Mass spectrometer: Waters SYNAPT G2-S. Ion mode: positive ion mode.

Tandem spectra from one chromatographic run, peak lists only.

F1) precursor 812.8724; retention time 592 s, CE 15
mz: 237.1332,306.1539,646.3189,657.6622,659.0497,676.3625,703.3780,724.0659,726.9771,761.0190,761.7895,769.7446,777.6561,778.8836,804.4647,807.0754,808.6421,810.0642
Relative: 64,95,54,53,61,50,52,52,52,100,64,67,52,51,51,75,59,78

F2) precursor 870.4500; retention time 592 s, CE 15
mz: 84.0823,120.0803,701.7021,733.3693,750.7845,822.5064,825.1506,827.8981,828.8962,831.6504,846.1776,852.7842,857.5276,860.0038,860.7234,862.0865,866.5542,868.2415
Relative: 61,63,53,79,61,59,72,77,56,74,52,61,73,56,49,74,65,100

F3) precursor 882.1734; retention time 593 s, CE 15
mz: 219.0434,229.9165,591.3539,747.6369,789.2998,791.3458,807.2258,808.5864,830.6297,840.4470,843.4950,851.8148,857.6586,864.0431,874.5865,876.4657,877.7006,878.3152
Relative: 62,57,51,56,69,51,93,70,100,70,67,60,84,81,60,52,67,52

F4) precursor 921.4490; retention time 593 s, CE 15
mz: 86.0980,656.0306,734.3884,748.5201,749.9393,803.9381,833.0737,836.5988,859.4655,870.3433,872.8688,883.6688,895.3463,902.7297,909.6969,914.7921,918.6636,918.9786
Relative: 43,43,69,45,61,59,43,61,42,100,43,44,51,49,42,41,53,40

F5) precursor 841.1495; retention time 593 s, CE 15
mz: 84.0816,86.0970,120.0818,129.1026,604.6226,654.6804,661.9106,771.8542,773.3896,779.2734,781.3256,783.3550,785.0014,805.1736,829.8877,834.3627,834.7716,838.3293
Relative: 65,60,56,100,51,68,59,51,51,74,56,48,49,79,72,73,49,91

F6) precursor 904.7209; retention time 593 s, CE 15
mz: 86.0985,692.8892,704.8207,734.6884,790.7250,806.7966,819.4176,830.3146,837.6757,864.9120,867.8797,892.4525,895.1319,897.7654,898.6815,901.4615,902.1058,903.0574
Relative: 66,49,67,52,84,46,48,58,83,80,59,67,53,90,67,100,84,47

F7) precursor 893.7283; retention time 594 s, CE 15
mz: 120.0807,668.6124,729.1674,742.6913,766.4174,772.3240,805.8422,808.2260,814.6766,836.0231,853.5313,873.9020,874.8077,880.4736,881.2205,881.6434,885.1905,890.4243
Relative: 68,59,58,71,70,61,62,70,62,63,64,60,69,100,65,62,70,68

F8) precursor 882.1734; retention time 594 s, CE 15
mz: 70.0663,625.8310,724.0992,778.6330,788.2257,789.5206,803.3461,827.7080,829.1984,845.0663,846.1846,846.3083,849.1503,862.2960,871.7847,878.5200,880.5339,880.6119
Relative: 42,32,53,32,48,100,45,27,35,33,28,42,34,54,47,45,47,35

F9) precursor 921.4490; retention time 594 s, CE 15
mz: 129.1024,553.0255,701.5403,703.7285,748.6346,768.7761,820.4544,844.2571,848.0294,865.4750,876.7893,889.3539,897.0257,908.1577,913.0941,913.5557,919.3900,919.6443
Relative: 30,38,29,34,29,39,28,36,100,34,35,27,42,32,32,34,37,38

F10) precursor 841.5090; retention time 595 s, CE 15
mz: 63.0157,68.0454,77.0900,646.0647,723.6853,747.5012,752.0729,766.2393,770.4138,777.5178,788.2013,789.1250,801.2260,803.0522,808.6657,816.9732,820.1193,834.8046
Relative: 59,40,36,29,57,59,35,58,34,44,41,51,65,37,41,32,43,100

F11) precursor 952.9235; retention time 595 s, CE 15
mz: 117.9799,136.0765,180.1841,723.9814,780.6283,784.8284,789.2300,872.5223,874.1056,898.5974,911.0016,920.3715,925.5689,926.1731,940.4606,940.9525,942.4996,947.4929
Relative: 62,56,69,61,48,43,62,60,47,100,44,45,73,50,51,74,53,58

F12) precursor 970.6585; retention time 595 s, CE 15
mz: 129.1024,753.9196,782.8167,837.1220,841.4548,866.0391,866.5754,880.8002,888.5032,894.3884,896.6264,925.3673,935.1506,937.6981,939.0210,944.4842,961.6113,970.6707
Relative: 37,63,38,51,62,49,38,65,39,40,64,41,100,96,60,44,60,57

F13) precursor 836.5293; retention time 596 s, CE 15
mz: 129.1047,173.9517,469.6588,560.8474,636.7414,677.9687,702.3762,760.2460,767.3825,769.8535,784.2524,784.9951,792.7236,804.9052,808.0457,811.4101,816.5898,834.6788
Relative: 42,85,52,45,38,37,64,45,43,78,39,40,47,48,100,56,47,36

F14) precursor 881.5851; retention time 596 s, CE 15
mz: 86.0968,679.9847,716.3817,746.5622,752.3174,774.9300,786.1620,811.2037,815.7665,816.8302,817.2845,824.1251,825.1902,853.4576,869.0838,870.9285,875.8095,879.7120
Relative: 67,74,57,76,73,54,51,62,63,68,100,88,52,52,93,63,66,95

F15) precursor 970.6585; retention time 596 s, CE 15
mz: 476.7411,746.4965,801.8138,820.3458,834.1394,872.1424,893.8469,901.1477,902.2106,906.3716,907.9197,922.3739,925.1545,933.2681,936.8076,950.4453,964.0350,967.8132
Relative: 32,33,41,33,36,30,48,40,34,59,100,47,40,32,56,37,44,41

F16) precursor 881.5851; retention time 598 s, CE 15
mz: 586.7932,608.3141,653.9789,658.0624,684.3235,724.3818,737.8749,741.7364,770.4279,799.2853,804.9788,815.6804,816.3262,818.6404,828.5339,836.8711,848.5670,874.6309
Relative: 66,41,62,43,43,57,41,41,100,42,42,68,62,60,40,56,75,61

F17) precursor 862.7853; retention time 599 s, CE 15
mz: 52.9014,179.0827,630.5316,722.9426,747.0292,770.4886,774.1635,795.3811,796.0928,836.0807,837.2451,842.0393,842.4233,853.4262,855.9964,856.6600,859.4419,860.5984
Relative: 65,62,82,49,36,46,51,63,70,44,57,69,51,47,37,53,71,100

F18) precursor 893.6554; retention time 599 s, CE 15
mz: 120.0826,129.1033,601.8175,661.1397,666.6307,749.2786,803.3433,807.5176,825.0602,841.4106,868.3596,870.1943,870.6926,877.1958,881.0142,886.5824,890.6609,891.0284
Relative: 71,51,45,74,74,40,47,76,44,40,45,48,42,42,61,100,39,67

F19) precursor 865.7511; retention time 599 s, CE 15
mz: 338.3668,624.1208,678.2326,745.7444,751.3862,772.5920,772.6554,773.3516,784.8425,795.7049,811.8781,819.6344,825.2631,828.3659,835.2131,850.1596,862.6802,862.9213
Relative: 62,53,39,34,33,35,33,33,46,37,60,69,44,47,41,43,42,100

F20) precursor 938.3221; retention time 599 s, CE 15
mz: 749.7549,753.4263,771.1320,779.2559,796.3504,802.4842,843.0112,857.5457,864.9437,869.9172,874.3929,885.8992,888.6104,910.3856,915.1922,919.6481,924.3334,931.6141
Relative: 58,66,49,50,71,100,69,60,60,47,49,50,51,88,53,51,51,61

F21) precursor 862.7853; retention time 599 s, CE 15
mz: 129.1022,136.0751,625.9131,683.2053,716.9824,750.8329,758.0001,775.2316,778.3161,809.4553,820.3959,828.4320,841.3296,842.2594,844.2204,850.6472,854.9814,858.6080
Relative: 48,58,50,38,49,53,72,43,42,40,45,65,41,46,52,68,57,100

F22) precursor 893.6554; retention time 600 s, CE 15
mz: 109.1438,129.1031,723.4931,783.3296,819.5821,821.3433,826.1698,844.7162,858.0461,866.7867,870.5363,874.5513,878.1132,879.6929,880.8356,880.9687,881.0912,887.1423
Relative: 66,54,44,56,42,41,39,55,33,41,34,33,41,49,43,38,100,49

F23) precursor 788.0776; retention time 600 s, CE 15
mz: 120.0821,129.1031,142.9965,167.0847,226.0574,603.2665,650.3549,667.6081,669.8564,681.3928,689.0278,710.6264,726.6790,728.3742,730.7559,734.1453,752.0343,785.9921
Relative: 50,61,100,51,46,49,55,50,55,56,72,58,68,75,67,63,50,53

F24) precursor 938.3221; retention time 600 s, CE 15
mz: 129.1024,585.5434,626.3237,693.3749,728.8634,766.4269,833.7549,833.9840,838.4295,847.9006,858.8935,887.9277,892.8279,892.8518,915.1710,916.3245,930.1455,934.8006
Relative: 75,64,51,67,65,54,74,100,74,73,58,55,70,59,90,73,71,73

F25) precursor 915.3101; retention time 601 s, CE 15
mz: 264.7366,755.1741,796.1179,800.5238,839.4335,841.6995,853.1521,863.3962,871.2446,871.9017,881.6381,883.5112,889.1144,891.0468,892.0768,900.8458,909.9607,910.3448
Relative: 45,44,32,71,100,39,70,35,41,51,43,71,39,65,34,33,41,40

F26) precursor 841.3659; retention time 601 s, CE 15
mz: 86.0976,120.0813,177.2060,637.5974,694.7187,724.3955,768.4424,780.5801,782.1057,820.7444,824.7428,825.8831,826.3837,828.0798,828.4081,833.1386,837.7180,838.5697
Relative: 50,55,61,76,100,59,60,54,53,63,49,49,53,81,67,56,60,51

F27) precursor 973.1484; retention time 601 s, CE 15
mz: 156.8259,700.3472,756.7491,780.5692,852.9887,868.4855,882.8771,885.3393,886.8690,907.4023,908.9653,927.5085,943.5625,950.9745,955.2374,955.5073,956.9284,966.5098
Relative: 61,31,37,27,32,65,36,100,29,48,41,29,30,45,33,28,41,29

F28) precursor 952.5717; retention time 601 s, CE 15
mz: 698.8473,834.9258,836.8521,839.7093,880.0159,912.4742,913.6962,918.3426,929.3534,932.4277,935.2714,937.5475,939.3285,941.1596,942.0284,942.6339,945.0813,948.2908
Relative: 42,41,40,53,39,36,60,37,39,69,43,72,100,41,40,42,67,45

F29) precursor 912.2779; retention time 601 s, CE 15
mz: 136.0760,659.2568,690.5694,703.7127,762.8421,787.5740,797.3398,804.2852,814.8881,828.7936,838.9840,869.2853,869.7246,876.9374,879.7233,904.3195,907.5601,909.2715
Relative: 51,38,45,43,39,51,87,55,50,71,47,55,39,42,55,40,55,100

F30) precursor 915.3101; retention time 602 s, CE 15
mz: 169.1365,473.7115,602.2818,775.3956,785.0419,786.6987,792.2806,804.9457,829.6190,859.3732,860.4605,862.0387,872.3680,873.8654,873.9718,901.4457,902.5764,912.1754
Relative: 61,58,71,73,71,60,59,74,73,73,77,59,66,71,100,89,77,88

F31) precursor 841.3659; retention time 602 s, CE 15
mz: 674.5563,693.1552,693.7417,717.0328,738.3676,748.0614,748.7734,755.8036,758.7949,774.8872,784.1462,800.1411,800.5541,815.3153,817.2612,826.3041,826.7792,838.3916
Relative: 43,42,40,79,71,59,65,86,90,41,52,38,100,46,56,72,72,40

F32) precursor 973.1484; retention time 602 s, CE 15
mz: 86.0979,466.8847,754.4052,788.6000,813.2680,828.0013,838.1445,863.3262,866.1473,881.6474,885.1772,910.5676,916.5119,923.2002,931.7700,933.7258,958.4430,968.1801
Relative: 37,49,48,53,36,100,37,37,36,42,47,41,39,40,60,49,40,82

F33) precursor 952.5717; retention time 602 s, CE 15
mz: 810.3455,847.2620,849.2831,870.0170,870.3553,879.4772,893.7758,900.4980,905.5688,912.1114,916.6593,924.7425,926.3586,932.8688,942.1505,945.1849,947.4062,949.6254
Relative: 40,28,25,28,100,28,29,25,26,46,55,29,26,28,28,27,27,29

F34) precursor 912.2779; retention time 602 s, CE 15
mz: 70.0642,84.0806,120.0807,136.0769,704.0221,723.8314,731.0337,804.5454,812.4109,813.1181,814.6780,822.9295,824.8942,846.1714,849.2753,870.9542,886.7716,896.3884
Relative: 39,42,51,40,88,45,54,38,68,83,67,42,43,100,48,82,62,39

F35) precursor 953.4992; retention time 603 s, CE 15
mz: 81.0097,228.1328,793.7758,840.3964,857.7026,862.1220,884.1875,886.6954,892.9257,897.4456,902.2560,909.4136,911.6233,922.9637,936.1248,937.7881,940.3738,941.8217
Relative: 60,86,87,70,94,64,59,85,63,72,100,75,74,94,76,65,85,60

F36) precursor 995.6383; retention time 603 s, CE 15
mz: 68.9683,185.1281,780.6940,797.4382,815.8914,867.1597,874.1769,884.4587,885.5617,899.5052,915.8314,950.2515,952.1931,981.7842,986.3553,988.0872,988.8684,991.7520
Relative: 29,30,35,39,41,40,32,100,30,46,36,36,35,43,39,30,61,35

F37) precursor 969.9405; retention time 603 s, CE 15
mz: 136.0755,209.0067,686.7496,804.2789,820.7633,823.2498,835.5500,865.0379,871.9707,891.3157,892.8865,903.7451,924.0254,928.5035,943.2377,961.5072,967.0329,967.7956
Relative: 29,77,24,50,24,22,100,29,24,35,34,32,42,36,46,49,39,54

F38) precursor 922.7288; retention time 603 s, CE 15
mz: 331.2787,676.6206,756.3771,816.4501,824.9263,848.6180,870.4485,876.8606,880.1124,883.8659,895.4041,900.8391,903.7004,905.8179,907.9641,915.7860,915.8843,919.4475
Relative: 100,53,56,83,54,53,59,76,70,66,98,71,50,57,83,52,62,79

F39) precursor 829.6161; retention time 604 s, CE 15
mz: 86.0967,228.0276,479.7855,641.9358,684.6959,717.9409,739.7819,748.9587,757.5305,775.6028,777.6885,781.5932,791.0816,803.4460,804.5641,808.1906,820.7720,827.7533
Relative: 64,53,52,56,63,82,66,49,52,48,69,57,75,55,67,83,100,67

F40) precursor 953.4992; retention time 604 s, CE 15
mz: 264.2863,396.9047,697.3698,724.7129,730.2201,733.4526,785.4089,816.0769,852.8749,867.1794,872.5861,931.9344,936.5493,938.0212,940.8228,948.9713,950.7927,953.5001
Relative: 68,47,38,91,37,61,37,38,46,55,58,75,57,84,68,43,100,53

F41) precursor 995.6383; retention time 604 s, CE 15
mz: 240.9700,698.9976,804.9905,809.0563,829.0079,861.2549,866.6465,883.5768,891.7179,904.2141,904.4111,934.6321,940.7313,941.9024,953.9023,969.0706,993.3506,993.8808
Relative: 100,51,53,91,50,52,59,55,49,56,50,52,65,52,94,89,52,65

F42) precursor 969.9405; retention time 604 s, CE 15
mz: 725.0044,756.4731,766.3161,815.3072,825.1720,847.3471,847.5456,879.7960,893.9711,895.6953,898.5895,918.4836,941.0643,947.7984,955.3024,961.5635,962.5459,966.4969
Relative: 36,43,52,52,54,51,31,36,36,40,37,35,51,73,32,100,58,36

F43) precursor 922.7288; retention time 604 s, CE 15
mz: 136.0749,730.8474,755.0903,765.7380,783.1592,800.6013,818.7747,826.2130,831.2879,832.9111,890.5793,901.9025,905.0057,907.0349,907.3254,908.0892,909.0478,909.7697
Relative: 53,38,45,45,73,65,100,38,42,49,52,90,87,49,47,39,55,56

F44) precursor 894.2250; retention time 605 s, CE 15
mz: 54.0178,54.9902,102.9371,138.8501,182.1143,528.0590,838.3500,841.3204,848.7188,858.6599,859.4664,860.4958,860.8774,882.7015,885.3140,887.1545,889.5148,890.6772
Relative: 55,50,56,40,68,38,40,41,43,52,60,60,77,100,63,49,39,57

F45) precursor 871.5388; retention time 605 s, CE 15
mz: 120.0809,481.7709,553.5210,599.3050,714.8094,717.3765,718.2723,780.5714,787.0487,803.0016,812.6999,818.2850,824.6750,845.1088,858.2822,858.7113,859.1400,863.2812
Relative: 39,51,34,38,95,39,68,45,73,44,71,43,73,61,40,100,75,51

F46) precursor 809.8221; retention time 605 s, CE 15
mz: 120.0829,153.8836,217.0810,223.1109,514.3270,571.5702,623.5533,631.8327,649.3279,706.8957,733.6927,750.3950,755.1870,759.2176,767.4009,786.0090,788.6632,793.2993
Relative: 56,57,50,44,52,48,80,45,45,100,74,96,71,41,43,45,40,42

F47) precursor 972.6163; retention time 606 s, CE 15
mz: 185.0248,708.0145,736.3998,747.7956,767.5037,814.7882,832.4307,834.0892,889.1515,909.2252,921.7593,943.2332,948.2381,949.2114,952.3146,961.9229,965.9400,971.0685
Relative: 100,42,37,58,45,41,57,81,44,41,47,82,56,40,43,61,51,62

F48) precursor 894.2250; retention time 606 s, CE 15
mz: 120.0819,129.1013,746.1622,767.9974,769.9332,800.7620,818.8926,819.9585,846.3434,859.9629,875.3193,875.8929,876.4575,877.2037,878.3965,881.7127,882.8402,891.4631
Relative: 59,41,48,35,72,49,100,97,36,46,39,60,41,33,54,37,37,33

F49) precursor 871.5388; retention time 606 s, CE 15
mz: 110.0739,583.5096,691.8768,693.6397,711.6693,737.7884,739.1105,775.9280,776.2507,779.2630,781.4123,824.6213,825.6166,835.6321,847.1410,849.5489,862.6739,867.4555
Relative: 60,49,100,53,68,69,55,64,73,64,72,89,89,67,69,52,75,49

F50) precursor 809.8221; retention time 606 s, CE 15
mz: 136.0753,188.0081,388.7361,566.7997,670.8424,675.6442,693.3760,693.8353,699.1477,701.7855,707.4188,764.1072,769.3972,773.1152,774.9171,775.1778,786.4091,803.8141
Relative: 49,100,43,41,46,45,35,35,39,45,35,39,59,39,66,54,38,63

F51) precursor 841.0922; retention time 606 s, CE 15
mz: 84.0817,120.0804,129.1021,674.7635,717.4362,736.1482,772.9423,773.9684,780.0851,794.0173,794.8398,801.3031,812.8934,822.9399,828.5737,838.0002,838.7000,839.1139
Relative: 62,56,91,100,74,48,67,77,49,60,51,64,76,46,61,56,61,70

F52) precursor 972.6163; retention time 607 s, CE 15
mz: 387.6748,594.1051,677.3790,761.3943,768.7161,800.7621,831.2446,852.4142,864.9534,868.6191,914.1073,915.9507,925.5270,947.6890,953.1072,961.3670,964.6686,972.6042
Relative: 63,47,41,57,100,50,56,46,44,90,51,45,65,42,40,55,45,51

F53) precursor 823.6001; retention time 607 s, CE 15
mz: 110.0725,120.0818,381.6666,527.0588,555.3291,599.8179,636.5693,665.3404,694.3480,719.1885,725.8041,727.6531,730.7484,734.5244,746.2921,758.9990,766.5384,803.4293
Relative: 68,100,84,88,63,52,51,54,80,71,58,56,73,61,86,69,54,66

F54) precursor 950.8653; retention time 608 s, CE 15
mz: 199.0483,243.8105,666.6616,720.7840,783.2529,806.5835,809.7488,852.5922,866.2273,868.7697,869.8533,896.3021,914.0264,923.7789,925.4802,932.4413,945.9583,948.7881
Relative: 70,66,76,58,100,74,75,51,51,68,51,56,66,58,80,91,51,56

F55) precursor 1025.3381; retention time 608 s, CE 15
mz: 548.2345,705.3652,711.4939,768.7319,799.2859,841.9397,865.4554,909.9417,947.4894,953.3768,975.5687,988.4329,1000.1848,1012.2930,1013.4688,1018.5685,1018.7124,1022.7863
Relative: 34,34,37,37,41,39,44,41,46,65,37,100,46,43,38,40,37,45

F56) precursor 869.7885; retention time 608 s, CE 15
mz: 86.0957,405.4761,664.9661,682.9969,706.8846,716.9434,744.8612,772.6015,792.8513,809.6058,817.9857,819.1487,834.0351,839.3050,841.9431,849.1629,859.1683,866.8616
Relative: 19,100,26,42,18,18,20,26,23,19,20,18,26,31,20,18,24,21

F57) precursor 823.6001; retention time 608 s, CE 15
mz: 458.4712,597.4586,631.6526,678.8011,692.3564,711.0587,717.6536,722.9777,730.4783,734.7198,763.6191,765.4357,776.4023,782.9575,787.6979,791.0876,804.7253,818.7795
Relative: 60,67,81,78,70,73,66,81,80,80,59,70,61,100,76,90,60,85

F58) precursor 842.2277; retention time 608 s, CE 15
mz: 129.1027,585.6068,694.7411,714.0437,726.2750,738.0088,751.3953,774.4431,787.2041,794.9055,800.2089,816.1462,816.5921,822.2117,823.4077,828.1975,831.8866,834.6630
Relative: 43,33,40,58,75,42,37,34,34,46,73,83,100,44,46,40,43,47

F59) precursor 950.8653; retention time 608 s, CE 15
mz: 688.9129,689.8198,763.5776,797.9951,810.0537,827.5574,846.1104,848.5251,865.2628,870.4779,873.6078,892.0948,933.9637,937.2888,941.9836,945.0037,945.9433,948.8239
Relative: 54,68,77,47,76,48,47,59,52,81,55,57,63,100,72,60,55,57

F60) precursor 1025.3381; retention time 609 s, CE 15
mz: 734.8611,807.8022,844.5474,891.9025,898.2827,924.3873,935.4805,962.4721,977.1635,982.8638,995.0184,998.5026,1006.5001,1009.5170,1011.9444,1014.2935,1016.5402,1021.9119
Relative: 28,50,44,49,27,26,34,46,31,46,28,100,28,28,68,30,35,33

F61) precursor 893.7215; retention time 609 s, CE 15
mz: 59.8945,68.9994,83.8864,110.0644,120.1596,199.1841,409.4633,538.4455,827.7136,839.4559,839.8522,859.3572,861.7623,874.8942,874.9577,879.5267,879.8930,887.3376
Relative: 51,28,44,54,40,30,38,31,29,100,52,30,45,54,27,71,27,32

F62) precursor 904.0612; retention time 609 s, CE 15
mz: 110.0730,763.8865,797.0989,797.1849,828.2701,841.3757,845.1870,852.9772,856.6001,867.3187,881.8028,881.8721,883.0717,883.1808,887.3979,893.6118,893.8145,899.1109
Relative: 33,31,32,31,28,53,35,39,52,32,30,31,34,100,59,37,44,28

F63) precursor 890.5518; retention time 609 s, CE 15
mz: 560.6514,699.0614,756.3821,793.2928,803.8946,834.4365,839.3133,863.0078,863.9022,866.0146,875.3047,878.0446,878.6117,883.0391,883.3057,886.9962,887.4482,888.0632
Relative: 67,73,86,89,51,50,59,50,75,100,56,60,81,89,52,92,65,89

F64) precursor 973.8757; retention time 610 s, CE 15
mz: 538.7202,765.4927,813.6072,816.2361,839.4463,870.8068,883.0523,888.0232,905.8316,907.2924,910.9762,914.3334,926.7709,933.9047,946.2521,956.5810,963.9742,969.2276
Relative: 55,88,54,83,62,61,57,67,81,54,93,59,55,66,100,99,80,74

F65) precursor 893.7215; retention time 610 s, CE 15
mz: 86.0975,129.1024,709.1288,712.5144,720.1061,729.5808,742.8959,774.7930,775.6357,805.4197,809.5872,864.0928,881.2605,881.5855,886.6183,891.4572,892.1909,893.7295
Relative: 55,54,48,96,48,77,48,49,88,63,64,49,86,97,57,100,61,54

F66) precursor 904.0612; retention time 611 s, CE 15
mz: 136.0758,583.5880,679.2272,719.7860,736.3795,737.3319,738.1557,749.7007,766.5868,775.2979,797.1703,804.2665,815.1561,854.4040,859.9399,868.3193,901.0757,901.8943
Relative: 94,100,83,64,83,83,94,88,65,98,96,73,67,94,76,67,68,82

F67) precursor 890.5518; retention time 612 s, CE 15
mz: 120.0806,577.3074,586.8177,632.4686,650.3331,742.0170,769.4093,785.8528,788.6060,792.6786,812.6670,843.7352,847.9341,852.4333,860.6776,874.4289,876.5867,880.7277
Relative: 66,100,56,76,100,74,55,96,71,49,55,55,49,56,51,52,50,63

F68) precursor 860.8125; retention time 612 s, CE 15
mz: 129.1032,478.2548,569.8216,654.6722,662.6356,671.4657,695.4905,721.5834,735.5573,738.0442,750.7064,752.4261,774.5778,780.9879,802.4414,824.2239,842.1089,843.9572
Relative: 69,64,50,61,50,71,51,100,56,65,50,79,61,82,69,66,61,61

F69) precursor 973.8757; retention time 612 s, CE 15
mz: 86.0987,349.1523,653.6121,669.5864,735.6620,757.6683,779.2922,790.6942,826.9111,854.7898,864.2666,888.0426,889.1639,907.4319,915.4469,927.1633,939.0616,966.0651
Relative: 50,57,54,49,49,58,63,56,60,100,56,80,57,52,65,51,53,52

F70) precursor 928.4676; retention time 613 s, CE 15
mz: 791.8348,803.3865,813.5526,827.6874,846.2979,851.2107,862.6030,866.2242,873.1296,896.9404,904.2468,907.5126,916.0494,916.7173,917.3799,919.9016,923.1775,926.3990
Relative: 77,44,59,100,73,49,44,49,55,51,58,53,59,53,79,61,76,54

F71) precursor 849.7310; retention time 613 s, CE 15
mz: 120.0791,542.7546,617.7672,622.9092,657.1603,675.3270,688.5289,701.5204,770.8832,782.4102,790.8971,796.2782,805.6164,809.2513,812.8246,839.1994,843.8677,848.0855
Relative: 45,48,52,65,73,64,58,48,100,47,49,64,53,54,45,58,56,69

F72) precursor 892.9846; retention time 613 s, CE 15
mz: 84.0801,120.0808,574.6206,717.9437,751.8458,752.2050,803.1411,831.5498,853.0148,855.0893,859.3516,864.9421,871.5796,879.9581,881.2802,884.3889,886.3750,890.3347
Relative: 50,26,38,30,34,24,87,100,39,29,23,25,23,24,25,34,41,26

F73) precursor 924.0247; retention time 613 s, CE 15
mz: 630.3682,660.0871,819.3256,839.0156,854.7098,862.4415,868.1194,868.1371,869.7495,885.9313,887.5959,889.2817,893.8499,904.4838,907.6055,917.9689,918.1081,921.8416
Relative: 52,59,71,50,64,51,63,47,62,100,42,63,55,54,53,61,44,45

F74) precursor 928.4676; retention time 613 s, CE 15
mz: 392.1996,545.7684,603.3516,763.8056,789.4464,795.5931,811.1292,827.3384,832.5168,847.2560,850.6503,906.7877,909.1102,919.8041,919.9670,921.2596,921.5816,926.4978
Relative: 38,45,36,56,35,33,61,50,37,44,41,44,33,56,64,37,63,100
